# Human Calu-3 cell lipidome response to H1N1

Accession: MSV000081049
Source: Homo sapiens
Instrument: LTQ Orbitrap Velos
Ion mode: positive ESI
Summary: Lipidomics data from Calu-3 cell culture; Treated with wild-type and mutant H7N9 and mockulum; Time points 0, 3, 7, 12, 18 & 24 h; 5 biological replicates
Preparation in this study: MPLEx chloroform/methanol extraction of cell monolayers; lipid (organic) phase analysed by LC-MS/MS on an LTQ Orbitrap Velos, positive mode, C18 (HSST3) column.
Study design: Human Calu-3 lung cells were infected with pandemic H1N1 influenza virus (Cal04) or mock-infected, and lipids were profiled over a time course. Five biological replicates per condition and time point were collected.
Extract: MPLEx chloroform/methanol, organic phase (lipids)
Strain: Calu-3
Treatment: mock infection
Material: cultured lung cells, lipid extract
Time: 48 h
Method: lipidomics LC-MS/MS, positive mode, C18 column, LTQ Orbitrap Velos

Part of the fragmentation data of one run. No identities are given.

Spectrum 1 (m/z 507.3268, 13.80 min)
20-100%: 377.1743,378.1764,433.2353,434.2383
5-20%: 166.8068,194.9998,216.8429,280.1725,313.2679,321.1109,371.2491,376.1735,381.2551,391.1317,473.4442,482.4496,490.3027
0-5%: 100.8828

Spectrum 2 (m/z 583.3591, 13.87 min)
20-100%: 525.2206
5-20%: 565.2763

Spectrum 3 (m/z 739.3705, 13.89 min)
20-100%: 253.0555,356.8141,432.4297,440.3419,489.2862,531.3665,540.3878,545.2231,579.1775,594.7163,641.2714,646.2533,651.6012,664.3566,681.5470,683.1699,684.8374,697.3822,720.5873,721.3907,722.3002,729.8577

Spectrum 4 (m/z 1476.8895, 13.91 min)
20-100%: 408.0021,731.9308,875.8086,928.5400,933.8151,1116.9001,1210.5481,1237.6803,1260.2927,1301.6691,1387.5857,1394.0413,1418.8230,1430.8899,1442.1747,1449.4830,1459.3845,1471.6914,1474.1708
5-20%: 997.7739,1211.1936,1279.3126

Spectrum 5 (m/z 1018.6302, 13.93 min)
20-100%: 531.2850,532.3022
5-20%: 933.6177,1001.0183,1018.6195
0-5%: 995.8680

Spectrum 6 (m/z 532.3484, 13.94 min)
20-100%: 375.1676,431.2291,487.2906
5-20%: 532.3484
0-5%: 319.1056

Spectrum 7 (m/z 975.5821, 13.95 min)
20-100%: 375.1669,376.1707,377.1732,431.2290,432.2317
5-20%: 319.1044,320.1084,433.2352,488.2939

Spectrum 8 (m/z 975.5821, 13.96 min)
20-100%: 375.1883,376.1524,431.2159,432.2467,433.2349,487.3207,488.3338,489.3253
5-20%: 263.0110,319.0831,320.0951,377.1727

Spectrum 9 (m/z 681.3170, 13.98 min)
20-100%: 194.9620
5-20%: 185.1479,281.1028,296.1176,306.2037,340.3984,532.3995,539.0436,547.3787,563.7274,565.5111,571.1358,575.3920,576.3650,587.2569,592.3817,593.2693,614.3383,621.3851,637.2618,672.5358
0-5%: 353.2604

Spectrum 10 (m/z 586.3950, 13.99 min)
20-100%: 487.2688,525.2872,526.3254,545.2440,568.9579
5-20%: 410.7381,431.2538,469.3203,488.3471,527.3322,528.3132,529.3259,531.2000,551.4562,569.7045,577.8439
0-5%: 433.2771,504.1043,530.3813,563.2378

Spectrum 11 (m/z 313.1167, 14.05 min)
20-100%: 142.1572,159.0783,172.1673,215.1400
5-20%: 91.0531,105.0324,107.0479,111.0427,117.0685,187.1092,187.1456,217.0980,313.1169
0-5%: 131.0837,207.1136

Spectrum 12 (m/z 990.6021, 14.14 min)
20-100%: 362.6643,487.5015,503.1855,532.3567,539.4789,641.6232,681.7833,686.8320,723.4271,730.5864,736.8597,869.4034,881.6265,902.6431,917.4269,927.5775,935.3394,955.8608,964.1398,971.5962,972.5060,973.2653

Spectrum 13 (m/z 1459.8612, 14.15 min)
20-100%: 389.0035,439.4920,690.6724,868.9933,891.3655,952.0160,974.5511,1010.2946,1064.3751,1093.7235,1126.8403,1205.0770,1254.6688,1300.6425,1321.6511,1407.2045,1416.9071,1426.8459,1441.7469,1456.4994
5-20%: 1230.6208,1311.8733

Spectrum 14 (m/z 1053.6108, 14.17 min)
20-100%: 97.9808,128.0744,269.3063,291.2855,315.9023,328.7823,363.8825,373.1381,375.1559,376.1536,431.2190,463.4244,504.3154,505.3108,510.4536,549.7923,601.3593,699.9949,772.1069,850.7370,968.3720

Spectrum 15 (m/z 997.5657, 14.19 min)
20-100%: 509.2721,510.2751,511.2785
5-20%: 375.1523

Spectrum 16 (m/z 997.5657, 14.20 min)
20-100%: 509.2694,510.2712,511.2718

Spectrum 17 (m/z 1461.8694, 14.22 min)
20-100%: 532.3332,755.3448,773.8616,871.4510,876.4408,935.6383,950.6257,1053.5631,1201.7158,1228.4797,1295.1440,1369.9017,1376.7070,1377.4895,1380.0179,1392.4738,1400.7878,1403.7621,1417.4019,1427.2914,1443.8845,1457.1399

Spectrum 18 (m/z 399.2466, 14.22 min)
20-100%: 98.9831,101.0949,143.0085,199.0702
5-20%: 111.0425,124.9983,299.1579
0-5%: 101.0585

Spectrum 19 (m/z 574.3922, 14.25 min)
20-100%: 487.3835
5-20%: 431.2973,486.3245,530.5825,555.4891,556.2886,557.4391,565.6299
0-5%: 539.6509,566.4360

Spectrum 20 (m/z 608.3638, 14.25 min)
20-100%: 122.0798,133.0842,309.2747,550.2145
5-20%: 104.0701,197.0254,298.9413,376.1598,433.3002,543.5222,549.2104,564.9932

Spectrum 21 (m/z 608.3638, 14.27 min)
20-100%: 544.3492,549.2259,551.2900,552.7015,553.3981,591.3607
5-20%: 227.2545,265.0410,323.1018,421.1718,463.2146,481.9819,493.6023,545.1444,548.3356,564.4839,565.4680,566.2638,590.6140,594.0655
0-5%: 348.9741,597.2575

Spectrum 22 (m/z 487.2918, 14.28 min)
20-100%: 375.1675
5-20%: 319.1053,431.2289

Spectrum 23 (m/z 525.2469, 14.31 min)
20-100%: 113.0240,242.8857,419.0908,438.4564,453.4635,469.1915,484.4464,506.4878,508.3024,520.1482
5-20%: 112.0578,125.1105,222.8444,229.9184,233.7399,325.2139,451.3784,462.4279,464.9875

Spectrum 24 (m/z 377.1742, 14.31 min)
20-100%: 264.0471,265.0491,320.1090,321.1114,377.1737
5-20%: 119.0840,263.0434

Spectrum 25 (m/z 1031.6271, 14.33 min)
20-100%: 919.3669,975.4297,976.4318
5-20%: 133.0844,247.2027,248.2065,291.2295,531.2549,863.3337,920.3693
0-5%: 292.2332,391.0576,532.2606,775.1444

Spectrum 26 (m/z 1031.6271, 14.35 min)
20-100%: 974.4739,975.4738,976.4209,1013.6304,1014.7234
5-20%: 265.0909,529.3622,530.3062,888.7777,918.8583,919.5884,973.4884
0-5%: 263.0705,573.2455,643.2394,959.8706,961.3542

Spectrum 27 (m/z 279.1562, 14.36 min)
20-100%: 149.0215

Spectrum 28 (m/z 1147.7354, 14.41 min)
20-100%: 509.5799,531.4276,615.2863,639.4559,640.5699,676.8063,807.2300,840.2494,877.4113,917.8049,923.5562,929.8221,945.2114,1013.4965,1060.5984,1091.4994,1098.7543,1103.5868,1104.7378,1126.3864,1130.2650,1145.7155

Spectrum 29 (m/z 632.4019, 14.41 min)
20-100%: 128.1056,146.1158,375.1525,547.2275
5-20%: 95.0846,97.9336,101.0487,103.9549,146.9100,193.1008,253.3030,289.2159,296.7303,375.7896,476.4878,508.2623,561.2192,572.1823,614.1703

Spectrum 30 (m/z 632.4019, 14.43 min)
20-100%: 146.1274,572.1796,614.4567
5-20%: 247.2511,265.0768,275.2509,340.2615,341.3964,342.3991,534.3835,537.0511,543.2977,544.6264,545.3475,547.3850,548.0193,551.3745,558.6232,574.3767,576.3053,615.5797,617.0004

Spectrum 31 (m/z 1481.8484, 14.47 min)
20-100%: 821.9352,848.2061,922.5410,972.7131,995.5162,996.5396,1161.7133,1188.5416,1303.6366,1353.9763,1363.6099,1396.6425,1397.4788,1407.8098,1420.3147,1426.0026,1426.8925,1429.3300,1431.5070,1462.9297,1472.4834,1481.8557

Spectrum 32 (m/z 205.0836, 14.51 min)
20-100%: 107.0355,149.0166
5-20%: 117.9526,129.9533,144.9891,193.0356,196.0731,203.0140
0-5%: 169.8022

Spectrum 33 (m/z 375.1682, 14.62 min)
20-100%: 263.0436,319.1053,375.1676

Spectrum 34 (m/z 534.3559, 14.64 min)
20-100%: 376.1715,377.1737,432.2326,433.2355,489.2972
5-20%: 195.0007,375.1682,534.3525

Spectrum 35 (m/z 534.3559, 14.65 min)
20-100%: 489.3344
5-20%: 432.3758,433.2425,488.4781

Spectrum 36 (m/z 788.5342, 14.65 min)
20-100%: 184.0708,603.5250
5-20%: 92.8817,253.2361,319.0940,375.1465,431.2166,607.9132
0-5%: 182.9382,225.0600,231.9748,358.1077,377.4352,452.3632

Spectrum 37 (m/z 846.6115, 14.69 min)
20-100%: 564.2780,661.7001,828.7183
5-20%: 267.1867,376.9533,525.3799,572.5022,605.7238,659.6409,660.3502,662.4294,679.9569,759.7218,760.8165,797.5304,810.7603,820.5682
0-5%: 590.8140,622.5125,639.7421

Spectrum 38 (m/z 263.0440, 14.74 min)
20-100%: 245.1330
5-20%: 107.1049,119.0993,121.0063,155.1449,171.9788,227.1761
0-5%: 151.1447

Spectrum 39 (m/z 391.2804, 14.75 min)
20-100%: 113.0832,149.0137,261.0302,279.1483
5-20%: 167.0482,195.1102,373.3543

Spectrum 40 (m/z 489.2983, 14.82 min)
20-100%: 376.1701,377.1733
5-20%: 320.1086,321.1113,375.1665,433.2348
0-5%: 319.1048,432.2335

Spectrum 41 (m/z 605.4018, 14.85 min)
20-100%: 95.0845,97.1001,109.0998,111.1157,121.0996,123.1154,135.1149,137.1308,149.1305,265.2492,267.2660,563.2183
5-20%: 107.0848,118.0848,151.1460,153.1241,163.1466,165.1619,247.2377,375.1496,549.1630,562.2308

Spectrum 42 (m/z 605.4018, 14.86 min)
20-100%: 265.2010,547.4080,549.1315
5-20%: 137.0418,247.2316,267.3116,321.3528,488.7272,531.0904,531.7927,545.2743,546.3101,562.3199,587.1921,588.2311
0-5%: 163.2094

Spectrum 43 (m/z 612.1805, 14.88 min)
20-100%: 595.1756
5-20%: 355.1138,356.1262,357.1620,556.1926,594.4520
0-5%: 281.0009,423.2631,553.2790

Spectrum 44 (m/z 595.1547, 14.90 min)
20-100%: 335.1225,539.1066,565.1474
5-20%: 215.1003,223.0549,271.2380,279.1083,389.0733,406.9853,483.0496,509.1392,566.1569,577.3420
0-5%: 449.2285,540.2828

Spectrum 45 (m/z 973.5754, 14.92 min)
20-100%: 375.1671,431.2287
5-20%: 319.1047
0-5%: 487.2898

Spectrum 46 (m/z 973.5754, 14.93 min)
20-100%: 375.1551,431.2477,487.2751
5-20%: 319.1101
0-5%: 263.1091

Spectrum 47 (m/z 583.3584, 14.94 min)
20-100%: 525.2646,565.2540
5-20%: 509.2016,523.3678,547.2558,553.0836,566.3959,583.3504
0-5%: 449.2364

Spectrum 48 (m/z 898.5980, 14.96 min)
20-100%: 121.0632,133.0842,147.0784,247.2023,291.2279
5-20%: 91.0530,117.0895,131.0683,135.0785,149.0938,163.1093,165.0885,177.1096
0-5%: 119.0474,135.1152,177.1256

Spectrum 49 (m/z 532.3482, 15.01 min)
20-100%: 375.1673,431.2287,487.2904
5-20%: 532.3474
0-5%: 319.1048

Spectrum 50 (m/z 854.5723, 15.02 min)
20-100%: 133.0844,247.2026,291.2284
5-20%: 121.0634,131.0689,147.0786,149.0943,165.0890,175.0944,177.1100,273.2177
0-5%: 163.1098,191.1039,193.1201,209.1144,289.2491

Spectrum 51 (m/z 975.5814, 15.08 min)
20-100%: 375.2363,376.1332,377.2492,432.2438,487.3991,488.3091,489.3022,957.4633
5-20%: 319.0127,320.1981,431.2598,433.2612,677.4247,854.6375,863.5941,888.3501,890.3379,913.5732,915.7563,931.4130,932.3170,958.3759

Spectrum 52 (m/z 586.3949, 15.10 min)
20-100%: 569.5616
5-20%: 487.3770,525.2985,526.3748,527.2224,568.5784,570.5565,577.8115
0-5%: 488.4014,530.7242,541.2086

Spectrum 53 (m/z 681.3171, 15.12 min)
20-100%: 194.9585,663.5670,664.5306
5-20%: 496.4407,596.1562,620.7382,662.7388,672.4763
0-5%: 596.8993,621.3901,625.4615,637.3291,640.3217,654.5043

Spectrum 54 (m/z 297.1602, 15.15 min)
20-100%: 91.0532,181.0988,193.0986,205.0985,219.1139
5-20%: 129.0684,167.0835,297.1603

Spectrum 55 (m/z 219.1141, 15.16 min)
20-100%: 141.1239,178.1075,201.1387
5-20%: 157.0114,177.2117,187.1038
0-5%: 133.1107,135.1038,176.0301

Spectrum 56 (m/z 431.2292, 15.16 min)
20-100%: 98.9831,208.9503,375.1672
5-20%: 210.9471,319.1051,320.9156

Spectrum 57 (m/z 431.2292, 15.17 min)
20-100%: 318.9080,320.8846,375.1443
5-20%: 208.9003,210.9280
0-5%: 413.1151

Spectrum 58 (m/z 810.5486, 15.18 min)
20-100%: 121.0634,133.0844,147.0787,207.9954,247.2026,291.2284
5-20%: 120.9647,131.0690,135.0788,149.0942,163.1099,165.0889,177.1098,603.5238
0-5%: 110.0200,117.0895,177.1243,193.1192,273.2171,289.2491

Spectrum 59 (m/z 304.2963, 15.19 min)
20-100%: 304.2961
5-20%: 91.0533,212.2346

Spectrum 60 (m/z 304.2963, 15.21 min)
20-100%: 212.2020,287.1415
5-20%: 213.2280,226.1098,241.1291,258.1460,286.2380
0-5%: 91.0169,177.0433,256.2327

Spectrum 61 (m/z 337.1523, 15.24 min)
20-100%: 301.3499,319.2767
5-20%: 137.0845,217.0897,221.1076,231.2115,233.1706,249.2082,277.0324,291.3067,293.1493,295.2047,320.2961

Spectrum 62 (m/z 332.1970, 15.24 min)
20-100%: 91.0530,119.0841,136.1103,240.2649,248.1981,290.2437

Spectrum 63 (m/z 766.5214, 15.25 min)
20-100%: 133.0843,247.2024,291.2282
5-20%: 121.0633,131.0686,147.0786,149.0942,165.0887,175.0945,177.1097,191.1038,209.1143,273.2175
0-5%: 163.1096,289.2489
